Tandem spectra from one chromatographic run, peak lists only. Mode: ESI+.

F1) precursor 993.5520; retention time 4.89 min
dominant [above 30% of base peak]: 255.2116, 273.2221, 291.2332
intermediate [5-30%]: 141.0194, 159.0303, 177.0408, 237.0724, 256.2163, 257.2273, 274.2267, 292.2367, 351.2646, 431.2436, 432.2450, 449.2558, 527.2972, 528.3000
minor [below 5%]: 509.2871

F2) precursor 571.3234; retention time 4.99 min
dominant [above 30% of base peak]: 299.2381
intermediate [5-30%]: 255.2132, 257.2286, 271.2426, 281.2283, 282.2301, 300.2420, 317.2496
minor [below 5%]: 318.2517

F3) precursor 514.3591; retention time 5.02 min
dominant [above 30% of base peak]: 131.0717
intermediate [5-30%]: 103.0758, 132.0766, 135.1168, 141.0210, 250.1819, 283.2427, 303.2309, 337.2363, 447.2933
minor [below 5%]: 117.0915, 161.1345, 243.2119, 281.2267, 287.2411

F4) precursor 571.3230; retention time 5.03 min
dominant [above 30% of base peak]: 343.2655
intermediate [5-30%]: 281.2291, 283.2420, 299.2372, 300.2408, 317.2477, 325.2533, 344.2674, 361.2743
minor [below 5%]: 307.2428, 326.2640, 362.2755

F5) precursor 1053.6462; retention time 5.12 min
dominant [above 30% of base peak]: 285.2593
intermediate [5-30%]: 159.0300, 177.0407, 237.0736, 286.2623, 303.2695, 557.3433
minor [below 5%]: 141.0198, 461.2917

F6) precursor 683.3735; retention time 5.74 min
dominant [above 30% of base peak]: 255.2132, 273.2228, 449.2552, 623.3433
intermediate [5-30%]: 256.2158, 274.2273, 411.2885, 429.3017, 430.3084, 447.3116, 450.2588, 624.3436, 625.3464

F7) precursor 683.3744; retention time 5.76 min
dominant [above 30% of base peak]: 255.2137, 273.2232, 449.2520
intermediate [5-30%]: 159.1139, 256.2151, 274.2276, 411.2897, 429.3016, 447.3108, 450.2580, 622.0387, 623.3436, 624.3489

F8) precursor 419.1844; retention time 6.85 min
dominant [above 30% of base peak]: 419.1831
intermediate [5-30%]: 146.9828, 221.0555, 321.1449
minor [below 5%]: 203.0453, 285.1095, 322.1464

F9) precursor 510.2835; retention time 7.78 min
dominant [above 30% of base peak]: 453.2144, 510.2859
intermediate [5-30%]: 454.2184

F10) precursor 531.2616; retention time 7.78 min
dominant [above 30% of base peak]: 531.2640
intermediate [5-30%]: 375.1704, 376.1714
minor [below 5%]: 319.1084, 431.2298

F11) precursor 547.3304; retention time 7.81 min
dominant [above 30% of base peak]: 375.1727, 431.2370
intermediate [5-30%]: 319.1105, 376.1770, 432.2365, 487.2948, 509.2799
minor [below 5%]: 263.0513, 488.3006

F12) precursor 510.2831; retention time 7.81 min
dominant [above 30% of base peak]: 453.2240, 510.2832
intermediate [5-30%]: 454.2230

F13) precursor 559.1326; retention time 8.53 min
dominant [above 30% of base peak]: 559.1311

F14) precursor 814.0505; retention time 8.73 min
dominant [above 30% of base peak]: 117.0922, 175.1342, 233.1777
intermediate [5-30%]: 115.0796, 131.0744, 234.1802, 389.2572, 505.3345, 814.0585

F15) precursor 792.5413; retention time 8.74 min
dominant [above 30% of base peak]: 117.0926, 175.1362
intermediate [5-30%]: 103.0399, 147.0666, 176.1369, 186.1256, 233.1778, 313.1955, 389.2469, 679.4808

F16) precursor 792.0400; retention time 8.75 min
dominant [above 30% of base peak]: 99.0821, 117.0911, 175.1336, 233.1758
intermediate [5-30%]: 115.0770, 118.0965, 186.1285, 191.0925, 447.2939, 696.4269

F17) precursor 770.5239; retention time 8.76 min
dominant [above 30% of base peak]: 99.0808, 101.0952, 117.0899, 175.1335, 186.1284, 215.1458, 233.1781

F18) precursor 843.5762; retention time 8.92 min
dominant [above 30% of base peak]: 117.0924, 175.1331
intermediate [5-30%]: 87.0455, 99.0799, 101.0985, 157.1064, 159.1382, 186.1294, 233.1757, 291.2133, 331.2078, 371.2354, 389.2384

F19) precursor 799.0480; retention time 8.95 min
dominant [above 30% of base peak]: 99.0814, 117.0912, 175.1346, 186.1259, 389.2504
intermediate [5-30%]: 87.0466, 101.0991, 115.0764, 137.1068, 176.1371, 233.1760, 447.2877, 709.4415

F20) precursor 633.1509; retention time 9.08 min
dominant [above 30% of base peak]: 633.1501
minor [below 5%]: 223.0658, 225.0455, 225.0624, 226.0447, 266.9977, 268.9984, 281.0548, 285.0099, 286.0120, 287.0102, 301.0597, 355.0712, 356.0771, 357.0689, 360.0294, 373.1012, 630.0668

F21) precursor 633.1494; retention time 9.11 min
dominant [above 30% of base peak]: 633.1500
minor [below 5%]: 285.0136, 287.0070, 311.2885, 357.0635, 630.4113

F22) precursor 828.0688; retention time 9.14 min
dominant [above 30% of base peak]: 117.0912, 157.1217, 175.1340, 233.1739
intermediate [5-30%]: 99.0810, 103.0397, 118.0959, 186.1239, 205.1072, 215.1470, 263.1522, 389.2542, 447.2900, 709.4275, 825.5023

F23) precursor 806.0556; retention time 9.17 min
dominant [above 30% of base peak]: 87.0463, 99.0785, 103.0392, 117.0923, 175.1375, 184.8914, 331.2087, 505.3224

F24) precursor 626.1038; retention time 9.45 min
dominant [above 30% of base peak]: 623.0322
intermediate [5-30%]: 117.0931, 541.0119, 622.0325, 624.0306

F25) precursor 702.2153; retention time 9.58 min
dominant [above 30% of base peak]: 223.0650, 299.0626, 355.0709, 356.0719, 359.0296
intermediate [5-30%]: 224.0669, 225.0465, 267.0006, 281.0519, 285.0103, 341.0207, 357.0693, 360.0287, 371.1033, 372.1044, 429.0888, 430.0913, 445.1197

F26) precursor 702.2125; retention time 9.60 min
dominant [above 30% of base peak]: 223.0647, 299.0630, 355.0714, 356.0718, 359.0302
intermediate [5-30%]: 73.0461, 149.0445, 225.0615, 267.0014, 281.0537, 282.0528, 285.0079, 301.0587, 341.0189, 357.0708, 371.1002, 373.0852, 429.0897

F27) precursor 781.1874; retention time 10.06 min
dominant [above 30% of base peak]: 781.1867
intermediate [5-30%]: 223.0649, 285.0090, 299.0657, 300.0652, 301.0616, 355.0714, 356.0714, 357.0701, 358.0688, 359.0296, 361.0283, 371.1029, 373.0997
minor [below 5%]: 225.0630, 281.0520, 360.0303, 431.0870

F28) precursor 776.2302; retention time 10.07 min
dominant [above 30% of base peak]: 223.0648, 299.0623, 355.0711, 356.0723, 371.1021
intermediate [5-30%]: 149.0454, 225.0482, 281.0523, 285.0107, 297.0847, 300.0633, 341.0183, 357.0694, 359.0295, 360.0278, 372.1028, 429.0900, 445.1208

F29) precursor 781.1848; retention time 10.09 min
dominant [above 30% of base peak]: 781.1872
intermediate [5-30%]: 285.0086, 286.0178, 287.0069, 299.0645, 300.0664, 301.0616, 343.0183, 355.0704, 356.0725, 357.0699, 358.0668, 359.0312, 360.0317, 361.0294, 371.1055, 373.0988, 431.0858

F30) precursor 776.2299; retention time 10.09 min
dominant [above 30% of base peak]: 299.0639, 355.0712, 356.0730, 359.0298
intermediate [5-30%]: 117.0907, 223.0648, 225.0431, 267.0015, 281.0535, 282.0554, 285.0104, 297.0805, 341.0234, 357.0695, 371.1026, 372.1021, 429.0910, 431.0914

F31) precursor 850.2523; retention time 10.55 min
dominant [above 30% of base peak]: 355.0711, 356.0724, 371.1027
intermediate [5-30%]: 73.0482, 223.0657, 267.0007, 281.0521, 285.0113, 297.0829, 299.0650, 341.0179, 357.0710, 359.0312, 360.0310, 372.1060, 429.0891, 430.0897, 445.1207

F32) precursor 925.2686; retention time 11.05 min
dominant [above 30% of base peak]: 355.0708, 356.0717, 371.1028, 429.0908
intermediate [5-30%]: 223.0644, 267.0009, 281.0536, 285.0114, 299.0633, 341.0187, 357.0696, 359.0299, 360.0320, 372.1034, 373.0981, 430.0936, 431.0877, 445.1216

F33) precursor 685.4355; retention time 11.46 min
dominant [above 30% of base peak]: 685.4359
minor [below 5%]: 685.2667

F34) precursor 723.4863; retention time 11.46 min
dominant [above 30% of base peak]: 685.4349, 686.4393
intermediate [5-30%]: 495.2688, 551.3311, 607.3914, 663.4514
minor [below 5%]: 608.3903, 664.4572

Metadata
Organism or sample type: Homo sapiens
Acquired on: maXis
Preparation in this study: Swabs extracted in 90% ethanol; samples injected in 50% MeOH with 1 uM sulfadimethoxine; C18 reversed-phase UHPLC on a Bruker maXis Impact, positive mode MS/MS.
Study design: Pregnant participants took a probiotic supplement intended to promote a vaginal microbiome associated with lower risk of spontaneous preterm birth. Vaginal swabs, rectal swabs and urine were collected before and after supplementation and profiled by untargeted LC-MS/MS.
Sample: treatment: after probiotic supplement; method: C18 RP-UHPLC, positive, Bruker maXis Impact; clinical group: pregnant; material: urine
Data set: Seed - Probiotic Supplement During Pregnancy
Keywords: vaginal swabs, rectal swabs, urine, probiotic, pregnant
